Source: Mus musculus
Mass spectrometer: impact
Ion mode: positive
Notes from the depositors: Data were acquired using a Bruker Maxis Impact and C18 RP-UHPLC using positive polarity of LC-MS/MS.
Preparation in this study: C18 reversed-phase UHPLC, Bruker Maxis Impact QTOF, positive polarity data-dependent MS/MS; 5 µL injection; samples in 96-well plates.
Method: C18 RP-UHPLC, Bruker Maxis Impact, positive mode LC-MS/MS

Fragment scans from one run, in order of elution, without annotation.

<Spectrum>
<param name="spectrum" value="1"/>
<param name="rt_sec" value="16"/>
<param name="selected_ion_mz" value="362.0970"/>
<m_z>85.0280 97.0277 98.9742 109.0292 127.0385 128.0213 128.0398 145.0487 146.0225 155.0286 158.9957 161.0282 163.0592 170.9960 177.0063 182.0345 182.9964 185.0412 189.0074 191.0386 200.0440 201.0061 203.0521 204.0559 219.0167 237.0255 243.0165 261.0269 279.0369 297.0500 321.0497</m_z>
<i>107 63 58 67 274 41 46 185 50 46 73 67 61 43 67 44 51 220 60 180 89 99 999 41 152 40 65 111 150 60 42</i>
</Spectrum>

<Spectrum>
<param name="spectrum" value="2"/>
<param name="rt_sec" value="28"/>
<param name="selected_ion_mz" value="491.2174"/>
<m_z>70.0649 149.0257 166.0531 167.0541 168.0480 183.1139 199.1074 200.1105 201.1234 227.1028 228.1040 265.1213 266.1241 298.1762 312.1536 326.1715 376.1563 427.2178 491.2165</m_z>
<i>100 50 697 49 40 59 690 80 288 999 132 445 74 90 57 209 54 79 313</i>
</Spectrum>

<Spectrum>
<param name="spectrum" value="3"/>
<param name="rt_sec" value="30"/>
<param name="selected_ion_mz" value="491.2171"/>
<m_z>70.0649 130.0497 149.0264 166.0527 167.0559 183.1124 199.1073 200.1104 201.1227 202.1252 227.1024 228.1053 265.1215 266.1243 298.1755 312.1552 326.1708 327.1737 376.1537 427.2197 491.2171</m_z>
<i>113 46 54 799 62 83 813 87 323 47 999 140 451 59 97 64 215 44 80 68 290</i>
</Spectrum>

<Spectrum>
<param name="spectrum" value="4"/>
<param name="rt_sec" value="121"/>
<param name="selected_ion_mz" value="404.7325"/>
<m_z>103.0548 110.0708 120.0800 121.0832 129.1015 130.0831 147.1134 162.0899 175.0730 200.1419 207.1106 209.0928 218.1489 226.1181 244.1281 266.1253 305.1369 331.1638 331.2371</m_z>
<i>76 110 999 55 411 57 131 41 53 45 43 55 63 106 79 42 44 75 57</i>
</Spectrum>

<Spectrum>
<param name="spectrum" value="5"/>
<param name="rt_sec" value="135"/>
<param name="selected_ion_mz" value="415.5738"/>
<m_z>70.0647 72.0816 84.0810 104.0522 129.1016 130.0879 130.1050 136.0758 147.1128 157.0970 201.0868 216.1349 244.1654 245.1715 297.1924 315.2025</m_z>
<i>43 49 114 44 999 43 98 45 102 53 44 138 283 49 48 104</i>
</Spectrum>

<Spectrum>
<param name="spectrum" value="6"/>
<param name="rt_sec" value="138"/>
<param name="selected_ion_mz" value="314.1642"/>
<m_z>70.0665 84.0814 95.0590 103.0547 104.0561 112.0857 120.0807 121.0864 127.0510 129.1012 130.0851 136.0734 169.1088 172.0736 177.1008 197.1019 227.1152 237.1009 255.1084</m_z>
<i>52 69 49 165 59 45 999 96 43 318 50 61 52 45 43 52 133 54 63</i>
</Spectrum>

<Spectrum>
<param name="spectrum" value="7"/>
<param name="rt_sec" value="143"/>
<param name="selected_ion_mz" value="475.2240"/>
<m_z>70.0652 150.0583 183.1133 199.1081 200.1113 201.1236 227.1031 228.1060 229.1182 249.1272 326.1718 475.2227</m_z>
<i>121 203 85 999 111 256 995 129 69 106 141 73</i>
</Spectrum>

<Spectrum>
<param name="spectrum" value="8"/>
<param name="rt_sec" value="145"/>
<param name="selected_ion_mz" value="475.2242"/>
<m_z>70.0652 150.0578 183.1131 199.1079 200.1109 201.1238 227.1028 228.1062 229.1162 249.1277 326.1725 475.2242</m_z>
<i>207 193 119 999 113 233 869 95 74 96 125 58</i>
</Spectrum>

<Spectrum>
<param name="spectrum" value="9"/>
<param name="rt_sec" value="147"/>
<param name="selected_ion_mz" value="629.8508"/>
<m_z>84.0803 129.1014 130.1066 136.0761 141.1041 147.0775 169.0983 200.1388 207.1140 240.1326 311.2039 315.1755 339.2030 448.7512 449.2530 478.2806 495.3120 512.7939 513.2949 558.2965 629.8513</m_z>
<i>82 999 79 374 61 65 122 260 232 79 70 104 46 197 94 55 50 109 78 60 272</i>
</Spectrum>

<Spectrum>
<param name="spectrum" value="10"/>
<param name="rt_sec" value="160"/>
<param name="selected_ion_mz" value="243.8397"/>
<m_z>84.0813 86.0965 132.1049 169.0758 215.0827</m_z>
<i>42 999 138 134 92</i>
</Spectrum>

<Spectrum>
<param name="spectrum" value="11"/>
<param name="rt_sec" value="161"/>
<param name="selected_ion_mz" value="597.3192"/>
<m_z>101.0710 112.0871 115.0872 120.0811 121.0836 157.1094 165.1033 166.0875 185.1048 231.1149 237.0922 240.1465 245.1299 259.1561 262.1559 268.1423 276.1360 277.1208 278.1228 286.1534 287.1524 288.1551 294.1466 304.1791 305.1815 322.1899 404.2429 415.2122 416.1975 432.2381 433.2230 434.2251 450.2495 451.2515 580.2935 597.3190</m_z>
<i>20 12 18 96 12 12 20 20 22 19 12 17 31 14 16 17 78 77 13 31 258 46 46 116 21 40 19 34 36 22 95 24 221 59 15 999</i>
</Spectrum>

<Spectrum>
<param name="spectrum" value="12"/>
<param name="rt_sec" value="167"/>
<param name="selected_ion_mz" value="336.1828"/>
<m_z>70.0662 86.0969 91.0548 112.0872 119.0492 123.0447 136.0762 137.0794 140.0819 147.0448 157.1094 165.0557 182.0829 188.1086 193.0989 233.1300 261.1248 275.1527 276.1545 292.1797 293.1827 303.1474 320.1740</m_z>
<i>51 84 61 179 152 145 999 80 46 101 216 272 185 103 59 179 42 338 49 397 55 45 194</i>
</Spectrum>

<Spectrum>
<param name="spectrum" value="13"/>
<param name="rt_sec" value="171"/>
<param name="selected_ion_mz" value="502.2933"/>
<m_z>84.0450 86.0971 101.0716 102.0556 129.0669 132.1026 147.0773 197.1306 198.1326 212.1051 215.1413 216.1449 225.1260 240.1006 242.1526 243.1371 244.1398 258.1114 260.1633 354.1708 371.1967 372.1843</m_z>
<i>126 261 182 140 162 250 90 389 50 66 480 61 49 237 841 999 136 106 242 108 138 73</i>
</Spectrum>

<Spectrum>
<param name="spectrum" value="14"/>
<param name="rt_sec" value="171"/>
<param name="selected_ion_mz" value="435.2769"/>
<m_z>86.0968 112.0877 115.0870 131.1183 156.1145 158.0943 175.1206 185.1040 211.1463 253.1690 254.1707 262.1569 263.1412 270.1958 271.1794 288.2064 289.2094 305.1642 306.1662 322.1914 435.2766</m_z>
<i>149 67 69 45 50 43 267 100 51 434 50 46 70 82 86 999 153 334 55 79 739</i>
</Spectrum>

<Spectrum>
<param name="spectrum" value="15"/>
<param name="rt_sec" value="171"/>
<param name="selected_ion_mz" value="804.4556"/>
<m_z>117.1035 173.0926 200.1412 201.1263 211.1082 228.1364 229.1385 270.1474 272.1271 290.1736 311.1752 327.2054 328.2074 329.1861 343.1653 361.1769 371.1974 398.2085 410.2446 416.2203 428.2566 429.2596 442.2346 460.2447 478.2562 479.2650 497.2783 515.2877 577.3222 588.3052 598.3290 616.3362 669.3608 687.3750 688.3760 804.4531</m_z>
<i>63 66 118 98 66 999 113 75 92 65 62 352 71 97 91 83 70 64 73 63 272 71 76 91 89 72 108 65 80 62 156 87 148 183 74 310</i>
</Spectrum>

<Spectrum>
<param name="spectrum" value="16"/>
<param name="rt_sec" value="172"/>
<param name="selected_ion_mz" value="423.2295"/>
<m_z>119.0498 132.1028 136.0767 137.0800 147.0453 181.0990 197.1306 202.0884 242.1527 243.1376 292.1329</m_z>
<i>51 60 999 95 62 237 81 48 172 104 41</i>
</Spectrum>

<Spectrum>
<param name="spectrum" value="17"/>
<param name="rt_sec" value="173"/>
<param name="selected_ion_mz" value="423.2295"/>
<m_z>119.0497 132.1028 136.0766 137.0799 147.0452 181.0991 197.1307 202.0882 242.1526 243.1372</m_z>
<i>58 60 999 95 67 200 81 50 159 86</i>
</Spectrum>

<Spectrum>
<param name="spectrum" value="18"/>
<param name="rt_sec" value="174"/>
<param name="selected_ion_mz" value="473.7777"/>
<m_z>119.0499 129.1032 132.1030 136.0768 137.0801 147.0448 169.1351 181.0989 197.1304 203.1417 239.1533 240.1370 268.1692 292.1319 399.2653</m_z>
<i>71 201 85 999 99 82 183 180 114 60 94 109 78 75 85</i>
</Spectrum>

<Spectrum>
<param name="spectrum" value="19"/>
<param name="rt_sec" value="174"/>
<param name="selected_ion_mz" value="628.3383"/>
<m_z>155.0830 183.1147 200.1414 205.0838 211.1104 228.1370 229.1398 302.1383 303.1414 327.2066 401.2077</m_z>
<i>132 46 71 56 65 486 59 999 141 60 71</i>
</Spectrum>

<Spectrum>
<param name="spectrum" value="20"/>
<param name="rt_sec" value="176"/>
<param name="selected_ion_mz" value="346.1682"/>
<m_z>70.0658 103.0549 110.0726 120.0815 121.0839 129.1028 136.0828 148.0884 166.0637 166.0875 181.1104 187.1461 192.0792 209.1058 233.1297 235.1218 263.1180 306.1598 318.1511</m_z>
<i>56 111 297 999 75 107 251 63 189 176 302 101 313 397 138 78 101 44 52</i>
</Spectrum>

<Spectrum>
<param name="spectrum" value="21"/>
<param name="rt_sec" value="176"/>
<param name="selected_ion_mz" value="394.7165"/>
<m_z>70.0658 84.0450 84.0813 86.0968 110.0720 111.0753 115.0885 120.0812 129.1030 130.0516 130.1061 136.0776 155.0936 165.0552 168.1142 176.1181 181.1355 182.1138 184.1120 186.1299 203.1198 217.1357 226.1270 226.1576 231.1250 240.1331 245.1317 248.1531 249.1353 266.1647 274.1569 293.1536 310.1801 313.1910 341.1884 377.1964</m_z>
<i>146 56 284 88 999 65 49 219 873 88 59 205 81 52 56 52 49 57 69 48 48 162 126 191 59 80 48 68 55 112 71 65 149 62 83 169</i>
</Spectrum>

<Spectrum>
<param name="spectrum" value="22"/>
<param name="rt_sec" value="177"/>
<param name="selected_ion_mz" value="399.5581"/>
<m_z>70.0657 84.0453 84.0816 86.0972 101.0721 110.0721 120.0815 129.1032 130.0509 131.1189 147.0780 166.0624 176.1202 178.1366 198.0896 208.1004 209.0953 217.1359 218.1391 221.1413 223.1577 224.1790 226.0854 226.1212 227.0687 235.1223 242.1535 244.0970 244.1315 245.1318 251.1533 336.1775 339.2072 351.2532 354.1836 364.1804</m_z>
<i>230 507 170 599 123 913 395 828 999 358 188 154 320 93 99 115 97 636 93 124 93 104 130 255 95 229 164 129 247 217 139 119 132 103 152 141</i>
</Spectrum>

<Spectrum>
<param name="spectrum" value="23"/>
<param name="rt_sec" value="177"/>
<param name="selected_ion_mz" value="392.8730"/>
<m_z>70.0661 84.0819 102.0557 104.0538 110.0721 111.0753 120.0817 129.1032 130.1066 136.0761 137.0804 139.1224 147.1140 155.0943 165.0557 168.1153 181.1358 182.0835 182.1128 184.1120 217.1362 226.1576 231.1262 235.1344 240.1330 245.1314 248.1544 249.1347 266.1629 274.1566 293.1529 310.1793 313.1916 341.1877 377.1992 378.2021</m_z>
<i>154 264 43 60 999 70 190 914 64 250 48 57 51 85 79 63 52 43 97 60 139 296 56 41 82 50 99 50 154 93 90 231 65 94 179 47</i>
</Spectrum>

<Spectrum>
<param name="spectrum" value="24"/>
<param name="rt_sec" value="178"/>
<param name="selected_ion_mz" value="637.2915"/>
<m_z>70.0658 141.1034 157.0989 166.0882 169.0990 171.0778 185.0943 189.0888 217.0845 218.0884 253.1214 254.1250 256.1322 288.1227 312.1233 332.1643 350.1760 351.1792 421.2140 637.2910</m_z>
<i>81 57 209 69 73 55 376 153 501 43 303 51 44 165 68 54 999 206 128 42</i>
</Spectrum>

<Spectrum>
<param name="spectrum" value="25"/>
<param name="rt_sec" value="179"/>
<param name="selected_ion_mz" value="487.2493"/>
<m_z>84.0815 91.0551 115.0878 119.0501 120.0816 129.1035 136.0769 137.0800 147.0457 165.0565 181.0993 182.0837 198.1264 226.1215 226.1579 239.1535 240.1380 292.1330 293.1185 387.2087 390.1715 404.2345 407.1989</m_z>
<i>75 45 42 88 68 479 999 103 106 76 140 75 54 113 76 56 73 129 64 41 121 55 120</i>
</Spectrum>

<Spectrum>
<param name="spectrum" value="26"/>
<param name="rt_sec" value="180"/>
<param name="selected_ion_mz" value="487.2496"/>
<m_z>70.0660 84.0818 91.0552 115.0879 119.0503 120.0817 129.1037 136.0771 137.0803 147.0456 165.0562 181.0996 182.0842 198.1267 226.1217 226.1575 239.1538 240.1378 292.1334 293.1183 390.1717 404.2350 407.1982</m_z>
<i>48 72 47 42 97 60 442 999 98 109 63 140 71 55 110 57 67 79 120 67 110 50 105</i>
</Spectrum>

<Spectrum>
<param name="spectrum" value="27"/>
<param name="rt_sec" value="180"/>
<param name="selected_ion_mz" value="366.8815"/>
<m_z>70.0662 84.0459 84.0814 86.0976 110.0733 120.0815 125.0722 127.0875 129.1034 130.0669 130.0874 130.1063 136.0755 147.1133 155.0828 159.0937 160.0953 170.0615 179.0715 180.1149 181.0994 187.0877 193.0986 196.1004 208.1113 226.1609 244.1690 253.1209 256.1480 257.1487 272.1779 284.1430 285.1437 300.1728 354.2182 355.2044</m_z>
<i>173 58 415 126 56 90 330 160 999 132 94 72 264 152 81 546 57 85 144 67 131 80 96 193 132 68 352 71 546 89 149 482 80 66 92 214</i>
</Spectrum>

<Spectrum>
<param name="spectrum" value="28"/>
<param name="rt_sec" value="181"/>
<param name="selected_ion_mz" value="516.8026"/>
<m_z>70.0661 86.0975 110.0713 120.0817 129.1032 130.0517 136.0768 137.0797 147.0772 165.0572 171.1136 171.1522 175.0884 182.0830 183.1509 187.1453 193.0998 211.1477 221.0948 234.1264 262.1198 345.1518 417.7324 461.2555</m_z>
<i>45 133 54 108 180 49 999 76 71 58 74 84 44 84 189 63 202 55 55 135 47 75 92 58</i>
</Spectrum>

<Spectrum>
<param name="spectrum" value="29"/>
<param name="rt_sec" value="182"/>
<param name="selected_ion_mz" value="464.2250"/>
<m_z>70.0665 84.0821 102.0555 110.0728 115.0399 120.0819 129.1039 130.1071 136.0773 139.0885 165.0572 167.0837 168.0853 176.0394 176.1096 178.0518 182.0837 185.0938 195.0783 196.0633 197.0661 213.0910 217.1359 226.1585 227.1612 244.1692 245.1318 259.0781 264.1391 277.0893 293.1547 310.1801 311.1850 407.2360 408.2378 411.2090</m_z>
<i>106 123 167 63 91 199 999 72 298 64 141 532 69 57 69 193 87 281 304 549 80 134 397 635 106 73 124 128 122 106 63 305 77 477 146 61</i>
</Spectrum>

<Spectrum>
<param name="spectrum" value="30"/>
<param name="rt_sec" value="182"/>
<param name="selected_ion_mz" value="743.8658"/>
<m_z>70.0659 86.0975 129.1037 136.0769 167.0840 175.0739 183.1525 184.1109 195.0805 203.0691 212.1060 213.1092 249.1606 288.1577 309.1597 316.1538 325.1931 363.1921 394.2526 413.2067 422.2502 477.2374 480.7433 481.2451 481.7426 520.7379 538.2711 586.2919 586.7945 587.2961 587.7939 606.2826 642.8334 643.3319 693.3191 743.8671</m_z>
<i>78 190 137 52 156 97 142 239 69 210 999 122 55 54 82 153 48 79 52 60 58 83 249 116 63 49 51 878 564 195 47 59 65 57 85 104</i>
</Spectrum>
